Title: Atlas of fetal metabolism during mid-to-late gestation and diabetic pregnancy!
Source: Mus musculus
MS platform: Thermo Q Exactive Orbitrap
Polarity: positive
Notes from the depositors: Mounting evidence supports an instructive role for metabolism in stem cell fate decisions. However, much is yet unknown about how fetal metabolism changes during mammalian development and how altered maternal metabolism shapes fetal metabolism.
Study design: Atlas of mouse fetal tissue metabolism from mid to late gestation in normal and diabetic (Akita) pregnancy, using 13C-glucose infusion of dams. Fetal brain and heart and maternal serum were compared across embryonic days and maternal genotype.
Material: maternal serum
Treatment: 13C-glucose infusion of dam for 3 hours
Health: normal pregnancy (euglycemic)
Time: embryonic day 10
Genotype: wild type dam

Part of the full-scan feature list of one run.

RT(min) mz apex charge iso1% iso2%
8.09 188.128 4.1e4 - - -
8.09 158.153 4.0e4 - - -
8.14 168.043 2.2e5 - - -
8.14 490.161 1.6e5 1 37 -
8.14 113.071 1.3e5 - - -
8.14 144.065 1.2e5 - - -
8.14 162.086 8.4e4 - - -
8.14 504.184 8.1e4 - - -
8.14 468.192 6.1e4 - - -
8.14 651.106 5.6e4 - - -
8.14 116.107 4.4e4 - - -
8.14 172.152 4.0e4 - - -
8.14 133.097 3.7e4 - - -
8.19 346.008 3.7e5 - - -
8.19 334.081 2.7e5 - - -
8.19 161.083 2.2e5 - - -
8.19 176.127 1.9e5 - - -
8.19 363.034 7.1e4 - - -
8.19 387.189 7.0e4 - - -
8.19 240.142 5.5e4 - - -
8.19 149.117 5.3e4 - - -
8.19 215.093 5.2e4 - - -
8.19 177.130 5.0e4 - - -
8.19 660.066 3.1e4 - - -
8.19 298.051 2.2e4 - - -
8.24 351.108 1.1e5 - - -
8.24 669.069 9.4e4 1 49 80
8.24 286.102 8.6e4 - - -
8.24 673.064 5.0e4 - - -
8.24 238.091 4.2e4 - - -
8.24 350.154 3.9e4 - - -
8.24 329.082 3.6e4 - - -
8.24 192.159 3.1e4 - - -
8.24 188.055 2.0e4 - - -
8.29 176.055 3.8e5 1 6 -
8.29 354.010 2.8e5 - - -
8.29 212.084 9.7e4 - - -
8.29 214.098 9.3e4 - - -
8.29 376.992 5.1e4 - - -
8.29 245.112 3.2e4 - - -
8.29 158.044 3.2e4 - - -
8.29 106.086 2.4e4 - - -
8.29 135.048 2.3e4 - - -
8.29 276.076 2.1e4 - - -
8.34 190.047 8.0e4 - - -
8.34 487.079 4.4e4 - - -
8.34 145.049 4.3e4 - - -
8.34 256.262 3.7e4 - - -
8.34 247.128 3.7e4 - - -
8.34 549.151 3.2e4 - - -
8.34 134.081 2.6e4 - - -
8.34 102.091 2.6e4 - - -
8.34 133.079 1.9e4 - - -
8.34 128.070 1.5e4 - - -
8.40 279.128 3.2e5 1 27 13
8.40 235.055 2.2e5 - - -
8.40 235.101 1.9e5 - - -
8.40 212.130 9.1e4 - - -
8.40 88.112 7.3e4 - - -
8.40 235.107 6.5e4 - - -
8.40 195.002 5.0e4 - - -
8.40 226.037 4.1e4 - - -
8.40 298.100 3.9e4 - - -
8.40 235.121 3.3e4 - - -
8.40 98.984 2.8e4 - - -
8.40 686.051 2.5e4 - - -
8.40 212.078 2.1e4 - - -
8.40 143.106 2.1e4 - - -
8.40 310.096 2.0e4 - - -
8.40 151.096 1.8e4 - - -
8.45 205.081 3.1e5 1 16 7
8.45 236.089 2.5e5 - - -
8.45 446.178 1.8e5 1 14 -
8.45 305.144 1.7e5 - - -
8.45 146.027 1.2e5 1 17 27
8.45 256.164 1.0e5 - - -
8.45 371.995 9.1e4 - - -
8.45 189.086 8.7e4 - - -
8.45 360.148 6.7e4 - - -
8.45 257.061 6.6e4 - - -
8.45 664.073 6.3e4 1 68 -
8.45 306.148 5.9e4 - - -
8.45 663.075 5.2e4 - - -
8.45 313.068 5.0e4 - - -
8.45 298.087 4.4e4 - - -
8.45 212.053 4.2e4 - - -
8.45 584.099 3.8e4 - - -
8.45 215.066 3.6e4 - - -
8.45 308.115 3.2e4 - - -
8.45 447.989 2.9e4 - - -
8.45 172.096 2.4e4 - - -
8.45 248.169 2.1e4 - - -
8.45 180.159 1.9e4 - - -
8.45 210.060 1.9e4 - - -
8.45 432.236 1.9e4 - - -
8.45 227.211 1.5e4 - - -
8.45 123.055 1.5e4 - - -
8.45 100.112 1.4e4 - - -
8.50 235.051 2.8e5 - - -
8.50 234.994 2.4e5 - - -
8.50 257.073 2.4e5 - - -
8.50 235.134 1.5e5 1 21 -
8.50 428.035 1.2e5 - - -
8.50 235.115 9.1e4 - - -
8.50 370.998 8.7e4 - - -
8.50 172.071 5.6e4 - - -
8.50 136.021 5.3e4 - - -
8.50 372.993 3.8e4 - - -
8.50 212.115 3.8e4 - - -
8.50 679.052 3.8e4 - - -
8.50 680.050 3.3e4 - - -
8.50 206.066 2.9e4 - - -
8.50 523.070 2.6e4 - - -
8.50 343.122 2.5e4 - - -
8.50 565.127 2.4e4 - - -
8.50 212.111 2.0e4 - - -
8.50 273.047 1.9e4 - - -
8.50 166.143 1.8e4 - - -
8.50 168.068 1.4e4 - - -
8.50 166.097 1.2e4 - - -
8.55 263.012 1.2e5 - - -
8.55 212.062 1.0e5 - - -
8.55 326.125 7.3e4 - - -
8.55 231.097 4.1e4 - - -
8.55 214.014 3.4e4 - - -
8.55 332.145 3.3e4 - - -
8.55 151.111 2.9e4 - - -
8.55 555.089 2.6e4 - - -
8.55 76.076 1.6e4 - - -
8.61 126.102 9.3e4 - - -
8.61 191.066 8.7e4 - - -
8.61 212.125 6.2e4 - - -
8.61 365.104 4.7e4 - - -
8.61 179.076 4.2e4 - - -
8.61 255.008 3.1e4 - - -
8.61 337.152 2.2e4 - - -
8.61 144.101 1.4e4 - - -
8.61 318.086 1.4e4 - - -
8.66 471.005 3.4e5 1 13 14
8.66 371.185 1.3e5 - - -
8.66 329.094 1.0e5 - - -
8.66 175.082 7.3e4 - - -
8.66 212.086 6.7e4 - - -
8.66 393.118 6.5e4 - - -
8.66 315.225 5.1e4 - - -
8.66 255.064 4.0e4 - - -
8.66 110.071 2.7e4 - - -
8.66 393.055 2.3e4 - - -
8.66 136.097 2.0e4 - - -
8.66 430.194 1.9e4 - - -
8.66 669.221 1.7e4 - - -
8.66 143.039 1.3e4 - - -
8.66 157.122 1.2e4 - - -
8.72 323.180 3.9e5 1 34 20
8.72 377.144 3.2e5 - - -
8.72 329.200 1.7e5 - - -
8.72 315.157 1.4e5 - - -
8.72 376.141 6.4e4 - - -
8.72 326.190 6.0e4 - - -
8.72 157.080 5.4e4 - - -
8.72 359.029 3.2e4 - - -
8.72 314.122 2.7e4 - - -
8.72 257.152 2.1e4 - - -
8.72 588.231 2.1e4 - - -
8.72 330.072 2.0e4 - - -
8.72 526.152 1.9e4 - - -
8.72 354.040 1.8e4 - - -
8.72 458.225 1.6e4 - - -
8.72 182.093 1.6e4 - - -
8.72 169.133 1.5e4 - - -
8.72 146.980 1.2e4 - - -
8.77 400.143 4.0e5 1 14 -
8.77 234.076 3.6e5 - - -
8.77 315.184 2.6e5 - - -
8.77 122.027 1.5e5 - - -
8.77 285.068 1.5e5 - - -
8.77 231.060 1.2e5 - - -
8.77 312.175 9.1e4 - - -
8.77 122.081 7.2e4 - - -
8.77 250.050 6.2e4 - - -
8.77 248.087 5.0e4 - - -
8.77 422.125 4.8e4 - - -
8.77 331.146 4.1e4 - - -
8.77 382.133 3.5e4 - - -
8.77 492.987 3.4e4 - - -
8.77 105.074 3.3e4 - - -
8.77 291.154 3.3e4 - - -
8.77 314.181 2.8e4 - - -
8.77 261.120 2.2e4 - - -
8.77 667.084 1.9e4 - - -
8.82 164.008 1.2e5 - - -
8.82 262.102 9.3e4 - - -
8.82 224.095 3.7e4 - - -
8.88 276.154 3.6e5 1 15 -
8.88 223.092 1.2e5 - - -
8.88 229.112 4.8e4 - - -
8.88 225.098 2.4e4 - - -
8.88 171.137 1.7e4 - - -
8.93 429.020 1.2e5 - - -
8.93 327.007 2.6e4 - - -
8.99 223.074 1.8e5 - - -
8.99 526.997 9.9e4 - - -
8.99 176.961 9.5e4 - - -
8.99 350.154 9.3e4 - - -
8.99 338.900 3.8e4 - - -
8.99 144.982 2.7e4 - - -
8.99 329.004 2.5e4 - - -
9.05 433.885 3.2e5 - - -
9.05 438.841 2.2e5 - - -
9.05 336.892 1.4e5 - - -
9.05 353.919 1.4e5 - - -
9.05 531.862 1.2e5 - - -
9.05 293.144 1.1e5 - - -
9.05 514.835 8.8e4 - - -
9.05 218.942 8.5e4 - - -
9.05 400.899 7.7e4 - - -
9.05 120.966 7.6e4 - - -
9.05 608.995 4.7e4 - - -
9.05 294.116 4.6e4 - - -
9.05 90.092 4.3e4 - - -
9.05 125.071 3.4e4 - - -
9.05 155.106 2.4e4 - - -
9.05 186.148 2.0e4 - - -
9.10 293.045 4.0e5 - - -
9.10 198.097 2.2e5 - - -
9.10 414.882 1.6e5 - - -
9.10 178.016 4.4e4 - - -
9.10 193.988 4.1e4 - - -
9.10 203.052 3.9e4 - - -
9.10 294.232 3.6e4 - - -
9.10 124.097 2.8e4 - - -
9.10 628.010 2.7e4 - - -
9.10 224.185 2.7e4 - - -
9.16 293.037 1.9e5 - - -
9.16 256.927 1.2e5 - - -
9.16 293.133 9.6e4 - - -
9.16 273.954 4.0e4 - - -
9.16 436.877 3.9e4 - - -
9.21 365.154 9.5e4 - - -
9.21 358.875 8.4e4 - - -
9.21 728.954 4.6e4 - - -
9.21 415.030 2.9e4 - - -
9.21 530.034 2.8e4 - - -
9.21 257.149 2.5e4 - - -
9.21 212.052 2.5e4 - - -
9.26 511.019 2.5e5 1 26 11
9.26 74.097 2.2e5 - - -
9.26 508.001 1.3e5 - - -
9.26 135.101 6.1e4 - - -
9.26 293.169 5.8e4 - - -
9.26 304.247 2.4e4 - - -
9.26 208.190 2.0e4 - - -
9.26 380.856 1.7e4 - - -
9.26 228.232 1.5e4 - - -
9.31 240.924 7.6e4 - - -
9.31 650.951 3.8e4 - - -
9.31 212.075 2.9e4 - - -
9.31 169.122 2.1e4 - - -
9.36 159.112 4.9e4 - - -
9.36 198.943 3.9e4 - - -
9.36 349.006 3.9e4 - - -
9.36 158.117 3.1e4 - - -
9.36 147.112 2.9e4 - - -
9.36 152.128 2.0e4 - - -
9.36 133.079 1.6e4 - - -
9.36 617.177 1.6e4 - - -
9.41 295.149 2.9e5 - - -
9.41 342.187 1.4e5 - - -
9.41 312.174 1.3e5 - - -
9.41 301.169 1.2e5 - - -
9.41 296.152 1.1e5 - - -
9.41 142.948 9.4e4 - - -
9.41 297.155 7.4e4 - - -
9.41 315.157 5.7e4 - - -
9.41 314.181 5.2e4 - - -
9.41 317.070 3.7e4 - - -
9.41 164.091 3.2e4 - - -
9.41 331.146 2.7e4 - - -
9.41 250.050 2.3e4 - - -
9.41 630.978 2.3e4 - - -
9.41 158.081 2.3e4 - - -
9.41 432.236 2.1e4 - - -
9.41 625.931 1.7e4 - - -
9.47 337.048 1.4e5 - - -
9.47 435.024 1.3e5 - - -
9.47 205.118 9.3e4 - - -
9.47 298.158 4.5e4 - - -
9.47 291.154 4.3e4 - - -
9.47 533.002 3.8e4 - - -
9.47 143.106 1.8e4 - - -
9.52 212.014 8.7e4 - - -
9.52 434.989 8.1e4 - - -
9.52 104.079 6.7e4 - - -
9.52 629.125 5.3e4 - - -
9.52 207.158 3.9e4 - - -
9.57 317.083 2.1e5 - - -
9.57 315.017 9.4e4 - - -
9.57 104.104 6.3e4 - - -
9.57 191.102 5.9e4 - - -
9.62 104.096 8.1e4 - - -
9.67 354.039 2.9e5 - - -
9.67 607.155 2.8e5 - - -
9.72 877.276 3.5e5 1 30 -
9.72 146.043 3.4e5 - - -
9.72 915.225 2.3e5 - - -
9.72 346.009 2.2e5 - - -
9.72 114.055 2.2e5 - - -
9.72 86.059 1.9e5 - - -
9.72 921.193 1.8e5 - - -
9.72 132.058 1.6e5 - - -
9.72 91.286 1.5e5 - - -
9.72 73.399 1.5e5 - - -
9.72 447.989 1.5e5 - - -
9.72 70.065 8.9e4 - - -
9.77 73.524 2.6e5 - - -
9.77 371.074 1.8e5 - - -
9.77 101.046 8.4e4 - - -
9.77 88.036 7.8e4 - - -
9.82 292.699 2.9e5 - - -
9.87 304.160 2.4e5 - - -
9.87 276.156 2.1e5 - - -
9.97 147.112 3.6e5 - - -
9.97 212.177 5.7e4 - - -
10.03 607.170 2.0e5 - - -
10.03 217.081 7.1e4 - - -
10.03 212.129 5.8e4 - - -
10.03 616.175 3.8e4 - - -
10.08 629.150 1.1e5 - - -
10.08 315.229 1.1e5 - - -
10.08 315.140 9.5e4 - - -
10.08 315.059 9.4e4 - - -
10.08 256.164 8.2e4 - - -
10.08 400.243 5.9e4 - - -
10.08 241.154 4.0e4 - - -
10.08 78.769 3.3e4 - - -
10.08 393.055 2.7e4 - - -
10.08 224.185 2.5e4 - - -
10.08 383.216 2.4e4 - - -
10.08 134.044 2.0e4 - - -
10.13 315.069 2.4e5 - - -
10.13 337.060 1.4e5 - - -
10.13 314.931 9.2e4 - - -
10.13 337.123 8.0e4 - - -
10.13 309.165 7.8e4 - - -
10.13 435.037 5.8e4 - - -
10.13 429.021 5.5e4 - - -
10.13 527.955 5.0e4 - - -
10.13 147.076 4.5e4 - - -
10.13 212.173 3.3e4 - - -
10.13 492.986 2.9e4 - - -
10.13 130.050 2.3e4 - - -
10.19 142.948 1.2e5 - - -
10.19 315.156 4.6e4 - - -
10.19 353.025 3.8e4 - - -
10.19 329.004 2.1e4 - - -
10.19 212.053 1.5e4 - - -
10.19 134.117 1.2e4 - - -
10.25 613.157 1.4e5 1 38 -
10.25 156.076 1.3e5 - - -
10.25 308.090 1.1e5 - - -
10.25 122.027 9.1e4 - - -
10.25 180.086 4.5e4 - - -
10.25 122.081 3.5e4 - - -
10.25 240.142 3.1e4 - - -
10.25 194.065 2.7e4 - - -
10.25 327.007 2.2e4 - - -
10.25 311.198 1.9e4 - - -
10.25 173.092 1.7e4 - - -
10.25 208.190 1.7e4 - - -
10.25 393.000 1.4e4 - - -
10.25 100.123 1.3e4 - - -
10.25 176.092 1.2e4 - - -
10.30 76.040 4.4e4 - - -
10.30 283.281 3.5e4 - - -
10.30 394.144 3.5e4 - - -
10.30 164.920 2.8e4 - - -
10.30 112.087 2.3e4 - - -
10.30 177.039 1.9e4 - - -
10.30 90.055 1.7e4 - - -
10.30 318.891 1.7e4 - - -
10.30 143.106 1.6e4 - - -
10.30 105.074 1.6e4 - - -
10.30 171.137 1.6e4 - - -
10.30 83.086 1.5e4 - - -
10.30 143.081 1.4e4 - - -
10.30 166.086 1.2e4 - - -
10.30 101.071 1.2e4 - - -
10.30 174.127 1.1e4 - - -
10.30 238.179 9.0e3 - - -
10.36 142.938 1.9e5 - - -
10.36 198.943 6.7e4 - - -
10.36 262.887 6.5e4 - - -
10.36 158.912 4.2e4 - - -
10.36 435.027 3.6e4 - - -
10.36 370.097 3.3e4 - - -
10.36 207.158 3.2e4 - - -
10.36 293.129 2.3e4 - - -
10.36 162.076 2.1e4 - - -
10.36 354.025 2.0e4 - - -
10.36 166.143 1.8e4 - - -
